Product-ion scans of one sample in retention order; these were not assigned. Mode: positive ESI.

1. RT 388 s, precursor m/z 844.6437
659.5859;1.00
786.5894;0.86
184.0725;0.30
658.5839;0.17
826.6753;0.14
785.5894;0.13
657.5783;0.12
827.6744;0.05
703.5542;0.05
743.5474;0.05
664.6260;0.04
602.5216;0.04

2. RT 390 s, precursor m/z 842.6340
657.5795;1.00
784.5828;0.71
184.0732;0.09
701.5484;0.05

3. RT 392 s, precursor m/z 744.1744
726.5850;1.00
564.5331;0.42
603.5248;0.35
546.5226;0.35
602.5204;0.24
264.2690;0.18
534.5239;0.08
601.5196;0.05
582.5419;0.05
548.5355;0.04

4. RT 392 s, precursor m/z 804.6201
746.5666;1.00
619.5641;0.59
605.5483;0.22
184.0732;0.16
663.5339;0.06

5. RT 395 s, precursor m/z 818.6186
760.5821;1.00
184.0730;0.34
633.5729;0.05
731.6021;0.04

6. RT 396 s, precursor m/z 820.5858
820.5928;1.00
762.5863;0.17
184.0734;0.15
802.6151;0.07
640.5652;0.03
761.5869;0.02
622.5522;0.02
185.0760;0.02
658.5727;0.01
264.2715;0.01

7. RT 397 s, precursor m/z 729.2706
711.5948;1.00
549.5427;0.36
264.2685;0.22
265.2717;0.13
710.5904;0.12
548.5385;0.12
531.5308;0.11
567.5520;0.06

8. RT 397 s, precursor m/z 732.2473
184.0732;1.00
185.0761;0.15
591.5245;0.06
714.5963;0.05

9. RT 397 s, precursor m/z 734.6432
184.0732;1.00
732.2253;0.14
125.0003;0.12
496.3387;0.08
184.9626;0.06
184.8571;0.06
478.3284;0.05
185.1684;0.05
86.0980;0.05
185.0681;0.05

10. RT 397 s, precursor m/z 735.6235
184.0731;1.00
185.0755;0.43
733.2272;0.12
125.0002;0.10

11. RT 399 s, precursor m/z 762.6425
184.0732;1.00
185.0757;0.56
186.0774;0.32
760.1559;0.15
125.0003;0.08

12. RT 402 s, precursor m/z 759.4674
184.0725;1.00
185.0764;0.16
741.6159;0.04

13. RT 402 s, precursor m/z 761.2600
184.0726;1.00
185.0750;0.17
124.9998;0.08
759.1585;0.05

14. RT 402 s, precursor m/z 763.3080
184.0730;1.00
185.0759;0.37
186.0772;0.24
761.1547;0.04
124.9992;0.04

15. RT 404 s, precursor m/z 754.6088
736.6069;1.00
754.6108;0.46
574.5544;0.40
613.5231;0.23
262.2527;0.19
264.2685;0.14
556.5438;0.11
592.5658;0.07

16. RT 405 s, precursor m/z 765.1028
184.0722;1.00
186.0768;0.51
185.0767;0.47
760.5795;0.36
187.0799;0.14
761.5817;0.12
762.5657;0.08
751.5390;0.06
124.9990;0.05
762.1322;0.05
577.5164;0.04

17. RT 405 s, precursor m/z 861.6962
760.5823;1.00
184.0732;0.15

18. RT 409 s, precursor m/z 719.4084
578.5205;1.00
577.5175;0.27

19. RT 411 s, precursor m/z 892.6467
892.6431;1.00
650.6437;0.97
834.5971;0.71
812.6921;0.53
632.6340;0.52
761.5843;0.48
707.5948;0.23
184.0725;0.16
794.6647;0.13
832.4967;0.10
793.5615;0.10
794.6943;0.09
760.5827;0.08
792.6714;0.08
652.5482;0.06
652.5234;0.05
589.5459;0.05

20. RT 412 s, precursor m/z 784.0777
184.0727;1.00
724.4961;0.13
600.5049;0.10
765.6227;0.08
766.6196;0.07
760.5874;0.06

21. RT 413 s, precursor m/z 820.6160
820.6107;1.00
635.5858;0.37
679.5560;0.21
762.5869;0.13
184.0722;0.12
634.5820;0.07
651.5315;0.05
633.5776;0.04
761.5913;0.02
678.5508;0.02

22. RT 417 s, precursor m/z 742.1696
724.6071;1.00
562.5526;0.36
627.5353;0.23
264.2684;0.20
601.5168;0.14
544.5483;0.10
725.5050;0.07
184.0696;0.05
550.5549;0.04
278.2838;0.04

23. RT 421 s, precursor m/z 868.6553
683.5945;1.00
810.5985;0.95
184.0717;0.11

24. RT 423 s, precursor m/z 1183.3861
1183.3837;1.00
1120.3574;0.31
1120.6891;0.26
1177.7142;0.09
1178.0408;0.08
1173.2600;0.08
1087.3357;0.08
993.6475;0.07
289.1505;0.07
1123.7250;0.06
1050.1882;0.06
1087.6609;0.05
937.1068;0.05
1139.3658;0.05
1139.7040;0.04
887.5762;0.04
588.3077;0.04
614.3281;0.04
1173.7582;0.04
1014.5642;0.04
1124.2194;0.03
994.1367;0.03
1050.6921;0.03
831.0320;0.03
937.6076;0.03
713.3909;0.02
902.4637;0.02
402.2313;0.02

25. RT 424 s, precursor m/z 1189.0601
1183.3810;1.00
1183.7185;0.58
1120.3568;0.30
1120.6917;0.20
1189.0592;0.11
1177.7130;0.10
1173.2633;0.08
1087.3336;0.07
993.6514;0.06
1123.7258;0.06
289.1487;0.06
1173.7642;0.05
1050.1967;0.05
937.1083;0.05
1087.6674;0.05
1139.3632;0.04

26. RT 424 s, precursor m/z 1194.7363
1183.3843;1.00
1183.7159;0.84
1120.6919;0.35
1120.3563;0.35
1189.0630;0.16
1177.7073;0.12
1178.0375;0.11
1189.3879;0.10
1194.7383;0.10
1173.2554;0.10
289.1515;0.08
937.1052;0.07
1173.7620;0.07
1050.1915;0.07
1123.7300;0.06
1139.3635;0.06
1087.6674;0.06
1087.3329;0.06
1139.6974;0.05
993.6469;0.05
614.3297;0.04
713.3958;0.04
588.3147;0.04

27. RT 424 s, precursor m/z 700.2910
311.2570;1.00
559.5074;0.65
390.2747;0.56
309.2449;0.49
392.2936;0.32
313.2733;0.25
337.2740;0.21
388.2703;0.18
682.5425;0.17
390.2993;0.12
339.2849;0.11
364.2653;0.08
362.2482;0.06
280.2635;0.06
568.5638;0.05

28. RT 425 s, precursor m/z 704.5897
340.2927;1.00
563.5316;0.92
341.2962;0.71
339.2898;0.64
365.2643;0.49
314.2776;0.38
364.2611;0.30
313.2731;0.28
366.2666;0.28
315.2794;0.24
391.2793;0.23
392.2829;0.17
390.2756;0.12
686.5369;0.11
562.5261;0.09
561.5225;0.08
464.3045;0.06
463.2998;0.05
267.2883;0.05
312.2621;0.04
280.2703;0.04

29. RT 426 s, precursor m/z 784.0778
184.0739;1.00
621.5998;0.64
603.5906;0.55
765.6370;0.44
642.5516;0.37
776.6037;0.33
603.5645;0.28
620.5899;0.22
766.6168;0.18
774.5903;0.17
775.6019;0.17
643.5507;0.16
385.2656;0.16
600.5117;0.15
602.5867;0.14
724.4896;0.10
621.6417;0.10
600.4977;0.09
725.5147;0.08
264.2692;0.07
587.5425;0.07
579.5388;0.07
782.0898;0.07
622.5918;0.06
775.5761;0.05
265.2694;0.05
642.6002;0.04
585.5735;0.04

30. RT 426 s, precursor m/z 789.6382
754.6156;1.00
772.6274;0.62
592.5645;0.31
184.0737;0.31
574.5538;0.26
702.5387;0.15
264.2679;0.12
185.0768;0.10
186.0780;0.06
562.5571;0.05
604.5366;0.04
610.5752;0.04

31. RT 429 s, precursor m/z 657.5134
527.4572;1.00
639.5101;0.42
450.4281;0.18

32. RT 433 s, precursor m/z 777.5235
386.2771;1.00
385.2735;0.87
392.2921;0.54
636.5421;0.52
393.2956;0.44
759.5513;0.08
509.2854;0.07
508.2806;0.05
294.3160;0.04
635.5385;0.04
307.2990;0.04

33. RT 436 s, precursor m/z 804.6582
746.6011;1.00
184.0731;0.16
417.3347;0.12
663.5678;0.10
415.3177;0.08
388.2605;0.05

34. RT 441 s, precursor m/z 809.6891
791.6553;1.00
629.6033;0.39
611.5944;0.12
264.2679;0.11
628.6008;0.07
265.2720;0.07
647.6102;0.06
262.2520;0.05

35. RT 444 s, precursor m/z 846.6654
661.6122;1.00
788.6163;0.49
184.0736;0.05

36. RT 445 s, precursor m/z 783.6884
765.6403;1.00
603.5881;0.40
262.2530;0.16
585.5780;0.13
263.2563;0.11
602.5853;0.07
621.5998;0.06

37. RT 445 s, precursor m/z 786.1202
184.0730;1.00
767.6471;0.17
768.6309;0.16
606.5853;0.05
588.5657;0.04

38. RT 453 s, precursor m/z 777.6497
580.5358;1.00
314.2767;0.26
341.3050;0.26
598.5472;0.24
313.2732;0.23
342.3094;0.23
579.5341;0.19
184.0740;0.12
760.5957;0.04
597.5438;0.04

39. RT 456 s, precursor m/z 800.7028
782.6468;1.00
620.5951;0.64
602.5845;0.42
638.6061;0.33
184.0733;0.27
264.2682;0.17
590.5848;0.09
604.5986;0.06
185.0760;0.05

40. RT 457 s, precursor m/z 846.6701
788.6127;1.00
661.6096;0.67
184.0727;0.12
829.6882;0.10
667.6384;0.08

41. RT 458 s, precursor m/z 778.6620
387.2897;1.00
392.2930;0.49
264.2684;0.45
637.5625;0.32
598.5964;0.30
184.0736;0.26
616.6051;0.23
389.3078;0.22
262.2542;0.21
637.5399;0.18
250.2554;0.09
598.5749;0.09
725.4708;0.09
760.5700;0.08
600.6089;0.08
720.6041;0.08
282.2800;0.08
605.5468;0.06
307.2984;0.06
185.0746;0.06
390.2811;0.06
294.3192;0.05
586.5919;0.05
510.3018;0.05
735.5055;0.05
720.5715;0.05
186.0761;0.04

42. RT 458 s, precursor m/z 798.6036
798.6096;1.00
657.5806;0.71
780.6564;0.29
618.6109;0.12
636.6236;0.06
184.0728;0.05

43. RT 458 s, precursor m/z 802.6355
802.6385;1.00
784.6530;0.84
622.6024;0.28
605.5483;0.23
604.5917;0.22
184.0730;0.15
640.6182;0.12
341.3046;0.10
339.2887;0.09
621.5981;0.08
623.5572;0.08
603.5878;0.08
265.2705;0.07
264.2677;0.07
620.5919;0.04
602.5846;0.04

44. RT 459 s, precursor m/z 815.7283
184.0731;1.00
185.0760;0.38
186.0775;0.12
813.0660;0.07
797.6752;0.06
124.9999;0.04

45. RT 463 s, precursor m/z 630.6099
630.6130;1.00
264.2675;0.26
612.6075;0.16
282.2792;0.04
252.2666;0.03
390.3695;0.01
600.5894;0.01

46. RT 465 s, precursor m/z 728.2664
339.2889;1.00
390.2772;0.58
587.5372;0.40
462.2982;0.11
710.5811;0.06

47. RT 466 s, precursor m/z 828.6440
810.6700;1.00
648.6209;0.41
666.6357;0.28
630.6076;0.25
811.6812;0.25
793.6722;0.22
184.0733;0.15
768.5176;0.13
631.6212;0.08
647.6152;0.08
629.6067;0.07
264.2668;0.04

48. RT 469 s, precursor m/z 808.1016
628.5974;1.00
646.6108;0.37
416.3214;0.37
415.3159;0.35
792.6728;0.32
262.2492;0.32
666.5896;0.31
630.6139;0.26
612.5817;0.19
790.6585;0.17
392.2909;0.16
393.2928;0.16
184.0749;0.11
264.2731;0.11
446.3403;0.11
667.6050;0.10
806.0649;0.10
388.2877;0.09
667.5708;0.07
387.2846;0.07
806.1138;0.06
667.6383;0.05
384.3758;0.05
419.3471;0.04
135.1240;0.04
626.6015;0.04

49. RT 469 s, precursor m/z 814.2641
184.0730;1.00
795.6758;0.12
185.0757;0.10
796.6756;0.08
124.9999;0.05

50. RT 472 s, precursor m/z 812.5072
794.6755;1.00
632.6251;0.41
650.6403;0.16
631.6212;0.15
614.6140;0.12
264.2688;0.12
265.2723;0.10
793.6728;0.09
630.6169;0.07
613.6100;0.05

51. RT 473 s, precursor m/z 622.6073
604.5977;1.00
264.2681;0.51
622.6120;0.36
586.5914;0.09
282.2790;0.07

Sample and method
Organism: Mus musculus
Genotype: db/m
Health: control
Enos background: +/+
Material: sciatic nerve
Title: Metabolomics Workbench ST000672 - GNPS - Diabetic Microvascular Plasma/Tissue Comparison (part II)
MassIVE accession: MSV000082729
